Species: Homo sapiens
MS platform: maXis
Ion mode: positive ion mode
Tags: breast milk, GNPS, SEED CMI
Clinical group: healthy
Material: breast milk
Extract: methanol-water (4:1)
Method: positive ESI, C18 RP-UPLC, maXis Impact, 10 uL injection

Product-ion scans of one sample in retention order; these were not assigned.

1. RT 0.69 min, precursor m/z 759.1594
192.1010 [667] 261.0225 [713] 279.0393 [3933] 291.0368 [800] 297.0568 [1967] 321.0452 [3225] 322.0460 [1271] 409.6703 [644] 417.0492 [3420] 435.0573 [2627] 483.1031 [10000] 484.0966 [1190] 579.5643 [736] 603.1494 [2886]

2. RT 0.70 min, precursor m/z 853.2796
204.0831 [595] 346.0096 [400] 365.1104 [1631] 366.1164 [622] 489.5453 [454] 511.1637 [10000] 511.6851 [430] 512.1702 [1654] 513.1701 [555] 565.1253 [420]

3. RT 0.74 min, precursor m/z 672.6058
161.0307 [541] 182.0390 [1127] 191.0374 [1122] 200.0429 [1118] 254.0526 [718] 261.0291 [863] 263.0548 [790] 272.0640 [1945] 279.0402 [1208] 321.0526 [1404] 353.0934 [2295] 362.0951 [10000] 397.0042 [563] 622.0205 [813]

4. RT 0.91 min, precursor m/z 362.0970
91.0379 [3743] 97.0310 [10000] 110.0125 [3875] 116.9893 [5166] 161.0277 [6489] 170.9991 [5430] 180.9820 [3906] 191.0397 [7979] 201.0086 [4106] 203.0593 [4106] 219.0180 [4106] 239.9472 [3643] 279.0370 [4238] 347.1016 [4238]

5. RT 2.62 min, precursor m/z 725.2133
127.0374 [683] 140.0731 [660] 301.0713 [6567] 302.0779 [2042] 303.0651 [741] 371.2322 [602] 390.9608 [596] 447.1316 [10000] 448.1352 [2048] 449.1310 [787] 465.0100 [862] 487.1512 [700] 498.0602 [688] 530.0991 [608]

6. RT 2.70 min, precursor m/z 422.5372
108.0526 [1218] 109.0477 [1465] 124.0863 [6357] 131.0023 [1958] 149.0096 [1205] 156.0125 [1636] 167.0218 [2101] 186.0345 [2286] 204.0433 [10000] 238.1077 [1492] 247.0840 [849] 270.0984 [1465] 302.0716 [1315] 371.0745 [924]

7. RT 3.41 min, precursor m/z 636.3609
110.0715 [3689] 181.0959 [3154] 183.1483 [4807] 205.1169 [4414] 208.1063 [2729] 209.0921 [3313] 252.1078 [3406] 294.1806 [2644] 420.2268 [10000] 420.7264 [5337] 448.2291 [6255] 469.2549 [2817] 588.3532 [4175] 627.3612 [3782]

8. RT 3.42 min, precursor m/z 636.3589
86.0988 [3157] 110.0728 [4536] 183.1489 [3157] 205.1187 [3113] 211.1454 [4849] 294.1793 [4958] 322.1729 [3362] 363.2094 [3362] 392.2318 [3328] 420.2289 [10000] 420.7271 [3240] 448.2274 [4453] 588.3488 [4172] 627.3499 [3289]

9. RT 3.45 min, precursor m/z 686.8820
110.0721 [2832] 119.0813 [6353] 183.1492 [8037] 195.0764 [5542] 211.1448 [6611] 230.1140 [10000] 252.1094 [4102] 282.1794 [4639] 308.1849 [2512] 334.1871 [2612] 365.2043 [5479] 413.7334 [2433] 448.2309 [3628] 572.3270 [3430]

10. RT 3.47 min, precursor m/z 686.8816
119.0823 [8872] 183.1499 [8218] 195.0751 [3508] 202.1166 [4897] 211.1440 [5215] 230.1134 [10000] 252.1080 [5264] 282.1844 [4460] 365.2047 [4275] 414.2293 [3301] 448.2232 [3210] 572.3267 [6328] 572.8270 [4290] 615.3644 [3308]

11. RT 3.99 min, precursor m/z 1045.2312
243.1086 [4741] 280.1659 [2974] 372.1512 [10000] 448.2307 [3108] 485.2345 [4756] 572.3256 [4548] 598.3228 [4026] 644.8292 [4189] 729.4018 [3975] 782.9164 [3567] 783.4121 [4666] 784.9435 [3723] 862.4756 [5693] 986.5168 [3020]

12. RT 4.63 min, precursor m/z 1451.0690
277.1902 [10000] 278.1906 [1554] 305.1879 [6606] 306.1904 [1118] 515.3240 [4509] 516.3180 [1686] 1437.0609 [2800] 1437.3058 [3823] 1437.5626 [4197] 1437.8218 [3435] 1438.0625 [3284] 1438.3011 [1519] 1438.3682 [1184] 1438.5704 [1118]

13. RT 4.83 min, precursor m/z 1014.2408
169.1352 [1674] 183.1460 [2881] 211.1436 [2314] 226.1190 [10000] 323.1720 [5020] 354.1768 [2988] 355.2278 [1622] 436.2564 [1599] 448.2294 [2871] 565.3702 [1560] 624.3687 [2354] 744.4213 [1594] 952.5287 [2144] 1004.5947 [1708]

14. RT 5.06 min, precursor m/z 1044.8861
110.0714 [1421] 169.1343 [1669] 183.1476 [4956] 197.1285 [1382] 198.1233 [2744] 211.1444 [4810] 226.1184 [10000] 323.1695 [2529] 327.1672 [1404] 339.1999 [1482] 354.1762 [1792] 436.2536 [2922] 453.2431 [1917] 624.3644 [1771]

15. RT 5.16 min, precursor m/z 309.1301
128.9648 [458] 130.9986 [1034] 137.0169 [522] 167.0234 [916] 167.9762 [440] 173.0531 [485] 177.0066 [481] 181.1005 [481] 191.8573 [531] 193.1906 [458] 228.9814 [440] 229.0777 [435] 261.1113 [485] 309.1278 [10000]

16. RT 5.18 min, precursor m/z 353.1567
114.0626 [645] 168.8997 [671] 183.0097 [599] 206.9847 [1055] 207.0643 [605] 218.0006 [605] 225.0453 [651] 274.9171 [690] 275.1479 [1107] 291.0740 [742] 295.2086 [619] 302.0757 [605] 331.9681 [612] 353.1559 [10000]

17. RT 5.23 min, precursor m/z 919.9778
183.1460 [5405] 197.1299 [2666] 198.1218 [3518] 211.1443 [5542] 226.1181 [10000] 268.1307 [2349] 268.1639 [2249] 323.1732 [2137] 327.1650 [3557] 354.1805 [2175] 381.2134 [2576] 453.2491 [2349] 507.2266 [3450] 624.3689 [2327]

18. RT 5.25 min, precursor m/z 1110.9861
169.1331 [2109] 183.1481 [3831] 197.1288 [2173] 211.1425 [4043] 226.1173 [10000] 268.1642 [2944] 323.1683 [3008] 339.2027 [2042] 354.1803 [2844] 410.2322 [2137] 436.2503 [4727] 511.2809 [2712] 624.3683 [2939] 911.4886 [2391]

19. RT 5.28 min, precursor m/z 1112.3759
101.0723 [3237] 169.1323 [2666] 183.1475 [6123] 198.1223 [3101] 211.1447 [6802] 226.1180 [10000] 323.1682 [4255] 340.1678 [3469] 354.1751 [3523] 410.2380 [3022] 436.2512 [5449] 511.2875 [4832] 566.3295 [3831] 911.4934 [3008]

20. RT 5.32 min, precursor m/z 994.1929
136.0740 [1995] 169.0986 [2412] 183.1490 [3569] 197.1257 [2373] 198.1205 [3792] 211.1434 [5986] 226.1171 [10000] 227.1194 [2147] 268.1612 [3003] 323.1688 [2167] 327.1629 [1852] 340.1633 [1852] 340.1783 [1866] 470.2429 [2068]

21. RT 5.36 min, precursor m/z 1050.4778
136.0763 [2039] 183.1475 [2825] 198.1240 [2502] 211.1437 [3657] 226.1182 [10000] 226.1565 [1672] 323.1744 [2507] 339.1990 [1667] 340.1609 [1743] 410.2393 [2101] 436.2580 [2927] 453.2449 [1891] 511.2847 [1740] 624.3751 [1641]

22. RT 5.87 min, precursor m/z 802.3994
135.1180 [656] 165.1649 [512] 220.0396 [2307] 250.0482 [588] 266.1169 [483] 294.0774 [923] 337.2720 [10000] 338.2799 [1914] 360.1227 [512] 466.9913 [538] 538.2932 [521] 556.2983 [1050] 558.3260 [512] 586.3066 [580]

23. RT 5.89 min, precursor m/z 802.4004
169.0247 [710] 220.0359 [3442] 250.0514 [914] 337.2737 [10000] 338.2767 [2668] 339.2800 [786] 359.1703 [740] 387.0471 [862] 466.1216 [693] 557.3018 [670] 558.3931 [629] 622.0515 [839] 744.7401 [658] 799.0171 [635]

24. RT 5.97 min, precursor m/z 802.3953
122.0590 [1067] 152.0749 [847] 173.0249 [724] 220.0367 [3772] 294.0728 [969] 337.2735 [10000] 338.2787 [2942] 538.2874 [2268] 539.3011 [732] 556.3037 [7988] 557.3078 [3181] 586.3204 [874] 587.3234 [1122] 604.3161 [2192]

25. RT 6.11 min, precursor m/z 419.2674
211.1000 [1135] 229.1108 [1887] 247.1211 [6387] 248.1245 [627] 265.1317 [10000] 266.1351 [986] 283.1425 [922]

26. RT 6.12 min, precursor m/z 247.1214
95.0562 [1509] 107.0549 [979] 140.9564 [1233] 145.0150 [1014] 149.0128 [1475] 172.0809 [1313] 204.0753 [991] 211.0962 [3191] 219.0350 [991] 229.1144 [4609] 230.1110 [2051] 231.1167 [1417] 231.1425 [2097] 247.1213 [10000]

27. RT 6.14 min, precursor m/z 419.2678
211.0992 [1405] 229.1107 [1918] 247.1220 [5142] 248.1239 [431] 265.1314 [10000] 266.1369 [1234] 283.1408 [1290] 419.2672 [440]

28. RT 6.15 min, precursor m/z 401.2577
100.9660 [440] 115.0863 [402] 211.1035 [1602] 229.1096 [2233] 247.1223 [5181] 248.1248 [583] 249.1547 [1515] 265.1311 [10000] 266.1321 [952] 283.1461 [428] 309.1752 [458]

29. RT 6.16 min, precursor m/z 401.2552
79.0650 [659] 95.0860 [529] 105.0338 [636] 167.0645 [604] 180.0268 [594] 188.9766 [622] 211.1007 [1620] 229.1114 [2103] 247.1213 [6011] 249.1583 [901] 265.1315 [10000] 266.1381 [2284] 283.1403 [1588] 309.1747 [2294]

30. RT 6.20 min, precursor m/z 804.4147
232.8869 [781] 250.0438 [945] 265.2644 [795] 286.0651 [1048] 339.2903 [10000] 339.3344 [1267] 340.2911 [1472] 436.0186 [719] 464.0634 [850] 558.3063 [801] 588.3163 [1205] 606.3289 [760] 611.3807 [767] 647.2544 [726]

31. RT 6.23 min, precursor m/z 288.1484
127.0387 [619] 144.0911 [626] 159.0197 [607] 184.1161 [607] 188.1544 [644] 211.1028 [1164] 214.1673 [712] 229.1145 [1059] 231.1488 [613] 247.1211 [3708] 265.1307 [10000] 266.1314 [1796] 268.1354 [706] 283.1453 [811]

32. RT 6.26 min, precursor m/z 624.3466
540.0039 [1246] 622.0289 [10000]

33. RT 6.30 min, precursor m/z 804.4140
152.0723 [1837] 188.0985 [1185] 206.1046 [1417] 294.0651 [847] 339.2882 [7754] 340.2923 [4363] 350.1378 [734] 480.3110 [859] 481.3018 [790] 540.3098 [3542] 541.3040 [702] 558.3168 [10000] 559.3231 [2225] 786.4048 [966]

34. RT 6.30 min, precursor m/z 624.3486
337.2724 [434] 477.9888 [518] 540.0061 [1223] 558.0186 [481] 622.0283 [10000]

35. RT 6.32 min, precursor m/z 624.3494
337.2738 [544] 477.9880 [455] 540.0032 [1302] 622.0277 [10000]

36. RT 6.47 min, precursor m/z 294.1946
98.9729 [770] 112.0281 [1005] 112.9935 [800] 118.9975 [816] 131.0019 [4548] 134.9948 [656] 149.0122 [5635] 167.0222 [3315] 185.0326 [1569] 223.0485 [1577] 239.1291 [3804] 257.1409 [3020] 275.1522 [10000] 276.1533 [736]

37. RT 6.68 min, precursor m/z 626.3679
136.0761 [851] 172.0988 [519] 234.0505 [1276] 333.1764 [628] 339.2866 [3455] 340.2941 [989] 477.9847 [495] 541.0087 [778] 542.0023 [541] 554.3243 [466] 572.3284 [1082] 622.0329 [521] 623.0324 [10000] 624.0376 [3296]

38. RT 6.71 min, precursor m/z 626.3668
287.9550 [547] 339.2926 [2913] 340.2938 [700] 351.1866 [448] 413.9777 [457] 540.0052 [1148] 541.0022 [1102] 542.0201 [522] 554.3278 [525] 560.0227 [593] 572.3273 [681] 622.0324 [555] 623.0310 [10000] 624.0345 [3372]

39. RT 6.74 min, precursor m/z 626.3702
154.0901 [490] 173.8904 [642] 234.0588 [473] 245.9289 [436] 308.1112 [670] 339.2868 [1250] 340.3046 [411] 455.9853 [420] 541.0057 [484] 542.3251 [420] 572.3320 [470] 622.0311 [673] 623.0331 [10000] 624.0339 [3665]

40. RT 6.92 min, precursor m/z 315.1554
105.0331 [1511] 149.0574 [1694] 219.1745 [1030] 239.1314 [2010] 243.0648 [914] 255.2343 [908] 257.1469 [2354] 269.0810 [964] 275.1524 [10000] 276.1559 [1866] 277.1797 [775] 279.1529 [914] 293.1633 [7720] 309.1328 [858]

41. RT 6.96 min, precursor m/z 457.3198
239.1324 [1228] 257.1428 [2031] 275.1530 [10000] 276.1560 [1064] 277.1847 [519] 293.1640 [4006] 294.1667 [551] 311.1732 [610]

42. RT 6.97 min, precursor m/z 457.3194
239.1312 [1277] 257.1428 [1949] 275.1522 [10000] 276.1559 [976] 277.1831 [535] 293.1630 [4517] 294.1656 [475] 311.1737 [706]

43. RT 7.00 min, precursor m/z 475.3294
239.1309 [1388] 240.1398 [413] 257.1436 [1059] 258.1460 [486] 275.1525 [10000] 276.1540 [1357] 293.1639 [4773] 294.1617 [402] 311.1717 [435]

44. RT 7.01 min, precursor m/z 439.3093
239.1348 [2024] 257.1422 [2764] 258.1422 [567] 275.1531 [10000] 276.1526 [1165] 293.1625 [4421] 294.1638 [996]

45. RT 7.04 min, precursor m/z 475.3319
239.1314 [1166] 257.1404 [2014] 275.1530 [10000] 276.1546 [1230] 293.1628 [5342] 311.1747 [784]

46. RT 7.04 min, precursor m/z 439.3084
239.1356 [1025] 240.1374 [667] 257.1436 [2179] 275.1527 [10000] 276.1572 [1141] 293.1642 [3955] 294.1635 [755]

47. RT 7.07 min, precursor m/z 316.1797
105.0306 [519] 113.0956 [462] 133.1071 [484] 173.0102 [484] 239.1308 [1154] 251.0715 [519] 257.1406 [2688] 272.1021 [487] 275.1525 [10000] 276.1555 [1930] 277.1773 [465] 291.1221 [418] 293.1609 [3608] 309.1288 [519]

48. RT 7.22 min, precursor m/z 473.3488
112.0286 [1504] 131.0004 [1827] 149.0119 [2418] 167.0227 [2585] 217.1259 [5518] 223.0498 [6519] 267.1627 [2029] 285.1739 [3003] 303.1832 [10000] 321.1948 [2234] 322.2260 [5366] 322.7303 [1026] 359.2111 [6060] 377.2212 [4846]

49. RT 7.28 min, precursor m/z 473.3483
131.0023 [1934] 149.0115 [2389] 167.0236 [2664] 217.1269 [5591] 223.0477 [7056] 267.1623 [3442] 285.1728 [3032] 303.1842 [10000] 304.1865 [1628] 321.1935 [2465] 322.2244 [3899] 359.2104 [5049] 377.2203 [5479] 473.3508 [1990]

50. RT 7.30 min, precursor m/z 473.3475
112.0292 [1285] 130.9978 [1656] 149.0106 [1425] 167.0237 [2305] 217.1277 [3098] 223.0483 [5103] 285.1732 [2026] 285.2353 [1239] 303.1838 [10000] 322.2257 [2299] 322.7282 [2566] 359.2050 [3052] 377.2199 [5962] 473.3428 [2566]

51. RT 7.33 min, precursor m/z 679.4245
267.1615 [693] 285.1760 [2140] 286.1777 [985] 303.1852 [10000] 304.1886 [1307] 321.1911 [1024] 351.2492 [898] 359.2090 [3857] 375.2503 [4028] 376.2605 [679] 377.2223 [1166] 395.1855 [787] 551.4004 [960] 569.4081 [2214]

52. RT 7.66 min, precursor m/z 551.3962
131.0026 [2708] 149.0112 [2294] 167.0229 [2854] 197.1199 [3833] 206.1254 [2130] 263.2372 [1285] 319.1937 [3787] 337.2050 [10000] 337.2747 [1130] 338.2087 [1150] 355.2159 [3167] 374.2582 [8398] 374.7595 [3789] 375.2617 [1383]

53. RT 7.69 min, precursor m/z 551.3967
131.0006 [1971] 149.0100 [2186] 167.0221 [4426] 197.1203 [2708] 206.1241 [4802] 317.1743 [1812] 319.1954 [5259] 335.1938 [1742] 337.2076 [10000] 337.2701 [1686] 338.2130 [2367] 355.2111 [1541] 374.2607 [7412] 374.7576 [2311]

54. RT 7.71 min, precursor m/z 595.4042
317.1793 [7358] 318.1830 [1417] 335.1892 [10000] 336.1938 [1936]

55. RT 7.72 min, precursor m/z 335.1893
130.9991 [1307] 140.9851 [2350] 159.0105 [828] 169.0142 [847] 170.9954 [1870] 174.9903 [2196] 189.0052 [1503] 191.0020 [908] 201.0226 [955] 317.1772 [6450] 318.1850 [970] 319.1922 [851] 333.1603 [1188] 335.1892 [10000]

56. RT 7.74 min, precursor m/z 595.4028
317.1785 [6548] 318.1806 [1215] 335.1898 [10000] 336.1918 [2109]

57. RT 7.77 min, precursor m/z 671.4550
317.1798 [8096] 318.1835 [1543] 319.1958 [1235] 335.1893 [10000] 336.1913 [3013] 337.2028 [4937] 338.2029 [1324] 355.2152 [1704] 393.2332 [970]

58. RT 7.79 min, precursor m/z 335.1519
110.9751 [1677] 140.9826 [1814] 142.9783 [1467] 164.9996 [3078] 167.0005 [2116] 174.9901 [2181] 180.0431 [1329] 189.0045 [2437] 189.0484 [1375] 203.0201 [1323] 215.0189 [1362] 281.0949 [1526] 317.1779 [10000] 318.1767 [2614]

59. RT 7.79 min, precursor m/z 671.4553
311.3009 [625] 317.1806 [8975] 317.2244 [625] 318.1793 [1350] 319.1873 [1583] 323.1819 [548] 335.1890 [10000] 336.1945 [2241] 337.2076 [4692] 338.2099 [978] 351.0456 [606] 355.2141 [2451] 393.2434 [1083] 669.3351 [858]

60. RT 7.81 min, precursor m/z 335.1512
132.9955 [1241] 140.9832 [2685] 146.9948 [2966] 148.9972 [1262] 177.0196 [1422] 189.0041 [4324] 191.0005 [2014] 191.0321 [1145] 201.0365 [1273] 203.0192 [1331] 205.0300 [1268] 317.1813 [10000] 318.1858 [2434] 333.1496 [1342]

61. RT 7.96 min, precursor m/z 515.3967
112.0295 [2129] 131.0000 [2351] 167.0234 [2209] 223.0504 [6670] 231.1426 [4075] 295.1941 [1980] 313.2080 [1832] 313.2758 [1790] 331.2178 [10000] 350.2568 [6694] 350.7585 [2410] 387.2430 [4392] 388.2417 [1472] 405.2522 [3479]

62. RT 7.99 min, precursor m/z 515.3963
112.0272 [2573] 131.0026 [2349] 149.0137 [1929] 167.0227 [3206] 223.0491 [7026] 231.1440 [6128] 295.1958 [2070] 313.2030 [3679] 313.2759 [1912] 331.2163 [10000] 350.2564 [6133] 350.7639 [2500] 387.2408 [5083] 405.2521 [2590]

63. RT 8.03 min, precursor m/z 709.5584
353.2662 [10000] 354.2704 [1450] 379.2822 [7891] 380.2845 [2190]

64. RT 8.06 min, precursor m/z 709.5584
353.2669 [10000] 354.2684 [1781] 377.2663 [488] 379.2822 [8662] 380.2884 [1737]

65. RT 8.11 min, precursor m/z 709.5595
353.2663 [4304] 354.2710 [807] 379.2824 [10000] 380.2845 [2112]

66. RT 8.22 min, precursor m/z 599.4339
319.1956 [4270] 337.2044 [10000] 337.2736 [604] 338.2105 [2539] 355.2153 [2151] 356.2222 [403] 361.2343 [480]

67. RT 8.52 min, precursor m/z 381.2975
130.9990 [3899] 140.9827 [2434] 145.0179 [2861] 149.0112 [2825] 170.9969 [3269] 172.9908 [2754] 174.9910 [7056] 181.0529 [2460] 185.0110 [5532] 187.0050 [2783] 189.0067 [10000] 191.0018 [2468] 199.0257 [5928] 203.0229 [3945]

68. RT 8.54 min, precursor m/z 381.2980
131.0011 [2365] 149.0117 [2258] 153.0207 [3032] 155.0129 [2050] 157.0152 [2876] 170.9970 [2268] 174.9904 [4121] 181.0529 [2483] 185.0113 [5010] 187.0053 [2489] 189.0056 [10000] 190.9997 [3445] 199.0270 [4062] 203.0208 [5693]

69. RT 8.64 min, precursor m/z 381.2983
153.0209 [1820] 161.0109 [2512] 167.0382 [1967] 169.0124 [1780] 170.9977 [3499] 171.0316 [1442] 174.9898 [4004] 185.0103 [3030] 187.0049 [1891] 189.0058 [10000] 199.0302 [1831] 200.9986 [1675] 203.0230 [2360] 381.2971 [3440]

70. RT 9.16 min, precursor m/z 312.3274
95.0451 [557] 103.0987 [661] 105.0485 [499] 106.0659 [533] 124.0818 [673] 149.0641 [1282] 156.0552 [528] 185.8589 [568] 213.1448 [522] 219.2114 [580] 232.1076 [603] 271.1695 [586] 291.1622 [557] 312.3288 [10000]

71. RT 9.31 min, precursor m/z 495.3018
172.9529 [551] 184.0747 [706] 240.1447 [593] 255.0204 [600] 310.8196 [607] 351.2164 [677] 365.0124 [586] 444.7430 [685] 495.3011 [10000]

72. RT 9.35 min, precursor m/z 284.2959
84.0824 [986] 112.1118 [704] 176.8625 [714] 192.8736 [813] 194.8720 [728] 196.8833 [654] 215.8890 [961] 220.8706 [728] 253.9029 [525] 256.8803 [947] 261.8943 [773] 266.2840 [1343] 267.2875 [1071] 284.2975 [10000]

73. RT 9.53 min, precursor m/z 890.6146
111.1224 [491] 136.0743 [550] 172.0953 [900] 201.1143 [559] 205.1694 [569] 234.0510 [3633] 603.5402 [10000] 603.6194 [511] 604.5324 [2194] 605.5445 [2321] 606.5516 [768] 836.5652 [1333] 838.6158 [574] 866.4075 [482]

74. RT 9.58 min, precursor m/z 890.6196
95.0913 [617] 97.0985 [633] 110.1069 [766] 123.1171 [617] 135.1189 [606] 136.0815 [958] 184.0777 [617] 190.1009 [995] 234.0525 [3799] 601.5228 [633] 603.5382 [10000] 604.5446 [2915] 605.5448 [1792] 836.5844 [1627]

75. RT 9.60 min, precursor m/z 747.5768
95.0844 [780] 149.1340 [864] 184.0744 [5039] 203.1808 [751] 267.2680 [796] 306.2805 [778] 338.2756 [778] 361.2747 [4128] 387.2938 [2107] 602.5240 [2098] 603.5319 [10000] 604.5454 [5039] 605.5522 [8516] 606.5523 [1714]

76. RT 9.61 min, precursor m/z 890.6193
95.0912 [471] 125.1360 [504] 154.0838 [519] 234.0525 [5552] 267.2687 [591] 288.0802 [682] 554.3198 [548] 584.6086 [509] 603.5402 [10000] 604.5410 [4407] 605.5472 [1206] 836.5806 [1149] 837.5881 [529] 838.5748 [471]

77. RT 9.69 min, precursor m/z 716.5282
95.0882 [837] 101.0679 [1259] 123.1208 [740] 151.1491 [1805] 184.0762 [1805] 263.2387 [1100] 313.2692 [1390] 338.2908 [851] 339.3005 [975] 575.5068 [10000] 576.5049 [2179] 577.5063 [2421] 591.3650 [802] 714.5726 [740]

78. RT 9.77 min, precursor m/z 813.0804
115.0750 [578] 175.1279 [578] 184.0753 [10000] 185.0784 [1711] 233.1678 [541] 389.2523 [1024] 447.2971 [1207] 505.3330 [665] 621.4191 [1137] 622.4320 [892] 679.4586 [687] 680.4656 [611] 737.5013 [570] 795.5435 [552]

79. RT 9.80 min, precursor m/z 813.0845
115.0779 [917] 117.0912 [762] 157.1215 [636] 164.0148 [671] 184.0735 [10000] 185.0804 [1263] 195.1507 [787] 331.2091 [688] 447.2939 [1973] 505.3386 [1627] 561.3635 [1129] 563.3860 [701] 621.4164 [1086] 737.5087 [1367]

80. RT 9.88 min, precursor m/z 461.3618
124.0885 [840] 138.9529 [567] 187.1467 [536] 221.1591 [598] 225.0394 [486] 299.0651 [1245] 337.1830 [504] 403.1985 [648] 461.3642 [10000]

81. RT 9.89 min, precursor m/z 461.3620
153.9911 [533] 167.0065 [745] 193.0501 [698] 194.9781 [616] 197.0359 [586] 225.0379 [657] 235.0958 [557] 299.0569 [604] 314.2215 [516] 336.1358 [668] 351.2675 [551] 419.3549 [510] 459.2705 [680] 461.3629 [10000]

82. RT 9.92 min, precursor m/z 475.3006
115.9725 [687] 161.1342 [591] 225.0518 [675] 229.1771 [956] 251.0476 [10000] 252.0501 [746] 307.1140 [7412] 308.1173 [1678] 363.1736 [6572] 364.1738 [1810] 439.3877 [759] 473.2626 [687] 473.3458 [795] 475.3018 [825]

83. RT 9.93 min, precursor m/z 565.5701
255.1622 [720] 281.3008 [974] 282.2817 [9307] 283.2843 [1927] 299.3070 [993] 309.3263 [1161] 310.3112 [10000] 311.3106 [1122] 327.3370 [2395] 328.3390 [668] 329.3486 [545] 547.5573 [649] 563.4855 [513] 565.5768 [532]

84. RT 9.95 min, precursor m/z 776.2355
223.0658 [2128] 225.0461 [1104] 285.0122 [2113] 299.0624 [6367] 300.0603 [1263] 303.0242 [1774] 355.0724 [10000] 356.0763 [3364] 357.0714 [2150] 359.0296 [5405] 360.0297 [1271] 371.1066 [3091] 372.1050 [1327] 429.0902 [2487]

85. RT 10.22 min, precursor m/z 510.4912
236.2361 [487] 252.2662 [1733] 254.2512 [430] 264.2700 [10000] 265.2768 [1731] 282.2801 [1580] 318.8000 [770] 381.7992 [523]

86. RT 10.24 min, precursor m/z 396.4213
88.0772 [333] 121.0992 [418] 134.0955 [291] 163.1567 [322] 169.0188 [305] 177.0268 [405] 200.2044 [1172] 201.2034 [326] 228.2312 [754] 229.2349 [470] 284.2916 [415] 326.3470 [315] 394.3433 [559] 396.4226 [10000]

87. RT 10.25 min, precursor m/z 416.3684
150.0692 [3018] 151.0758 [10000] 152.0807 [1626] 177.0909 [893] 191.1082 [3276] 416.3677 [3230]

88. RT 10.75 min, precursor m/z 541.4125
111.1201 [593] 189.0090 [607] 215.0203 [868] 225.2458 [748] 243.0896 [833] 252.2747 [1228] 256.2675 [974] 264.2712 [10000] 265.2722 [5542] 282.2807 [1151] 283.2794 [1129] 339.1991 [903] 495.4413 [642] 538.3693 [593]

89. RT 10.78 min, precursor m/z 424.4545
107.0833 [177] 116.1102 [179] 130.1261 [198] 151.9813 [194] 172.1713 [441] 173.1814 [164] 195.0459 [209] 200.1990 [1207] 228.2334 [575] 229.2387 [185] 256.2825 [298] 424.4522 [10000]

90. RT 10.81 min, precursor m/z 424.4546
87.0456 [279] 101.0609 [392] 148.1253 [171] 152.9881 [164] 172.1763 [546] 180.9931 [194] 200.2027 [1158] 228.2341 [271] 256.2614 [501] 424.4535 [10000]

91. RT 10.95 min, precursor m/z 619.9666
331.9577 [954] 333.9489 [722] 351.9574 [615] 373.9674 [705] 393.9758 [1024] 413.9781 [1969] 415.9727 [1157] 455.9900 [1908] 457.9886 [855] 476.0051 [2291] 477.9933 [2612] 494.0064 [637] 540.0119 [10000] 558.0255 [2023]
